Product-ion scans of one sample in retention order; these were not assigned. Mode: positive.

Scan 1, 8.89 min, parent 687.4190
vs (above 60% of base peak)	687.4176
m (5-25%)	205.0285, 325.1180, 351.1703, 685.4335
w (below 5%)	143.0905, 150.0309, 152.0578, 243.1611, 283.1373, 342.8161, 354.1195, 394.9628, 571.4712

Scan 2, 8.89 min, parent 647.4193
vs (above 60% of base peak)	647.4164
m (5-25%)	123.0567, 149.1083, 153.0659, 175.9675, 195.0875, 258.3000, 344.1703, 349.0647, 367.1007, 535.2825, 566.2941, 612.8962, 645.5104

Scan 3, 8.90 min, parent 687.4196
vs (above 60% of base peak)	687.4156
s (25-60%)	685.4340
m (5-25%)	123.0932, 190.8847, 196.0922, 329.1592, 330.1518, 345.1471, 353.1811, 471.3334, 684.5676, 685.3493, 685.5358, 685.5865

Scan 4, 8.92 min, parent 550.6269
vs (above 60% of base peak)	550.6258
m (5-25%)	298.3328
w (below 5%)	140.0467, 184.8703, 208.8396, 219.0437, 239.1113, 268.1238, 323.0574, 363.1691, 369.1944, 399.7717, 497.9354, 529.0105

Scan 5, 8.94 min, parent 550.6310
vs (above 60% of base peak)	550.6265
m (5-25%)	298.3361
w (below 5%)	97.0364, 184.8661, 193.0589, 215.0454, 242.8336, 266.8392, 281.1296, 299.3423, 307.1088, 325.1234, 352.7748, 548.5055

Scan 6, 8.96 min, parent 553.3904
vs (above 60% of base peak)	550.6262
s (25-60%)	551.6323
m (5-25%)	551.2904
w (below 5%)	80.9170, 109.0733, 167.0897, 195.1713, 237.0965, 278.0986, 284.7954, 298.3349, 333.2471, 515.5043, 551.3378

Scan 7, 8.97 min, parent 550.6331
vs (above 60% of base peak)	550.6270
m (5-25%)	298.3359
w (below 5%)	123.0885, 151.1265, 265.1261, 279.1582, 299.3458, 311.1489, 349.1745, 380.9363, 385.1478, 394.9172, 518.1163, 548.6194

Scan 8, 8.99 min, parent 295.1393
vs (above 60% of base peak)	295.1403
s (25-60%)	237.1005, 293.1158
m (5-25%)	90.9476, 97.0697, 107.9399, 132.9913, 158.9438, 177.0677, 181.0621, 221.0992, 234.1058, 235.1120, 279.2554

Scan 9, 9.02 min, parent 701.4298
vs (above 60% of base peak)	701.4320
m (5-25%)	80.9163, 123.0143, 197.0583, 307.0722, 311.1363, 335.0547, 342.9057, 416.9043, 473.4310, 533.0034, 667.4167, 699.5434, 699.6569

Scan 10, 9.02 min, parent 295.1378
vs (above 60% of base peak)	295.1381
m (5-25%)	83.0564, 90.9480, 95.0565, 109.0390, 111.0176, 152.9878, 158.9437, 181.0618, 237.1312, 238.1005, 251.1878, 254.2707, 293.1608

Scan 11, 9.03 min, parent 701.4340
vs (above 60% of base peak)	701.4306
m (5-25%)	221.0981, 277.0921, 698.4825, 699.4779
w (below 5%)	182.8753, 197.0964, 213.0323, 277.1298, 285.1226, 319.1767, 325.1608, 381.1739, 699.3359

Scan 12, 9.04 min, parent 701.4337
vs (above 60% of base peak)	701.4288
m (5-25%)	82.9155, 127.0535, 195.0652, 206.8768, 329.1463, 378.9687, 383.1977, 393.2236, 442.2413, 470.2516, 632.9966, 636.9201, 699.3637

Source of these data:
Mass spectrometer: maXis
Run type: blank
Data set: 20200205 FecalKit LCMS Evaluation
Tags: fecal, swabs
Accession: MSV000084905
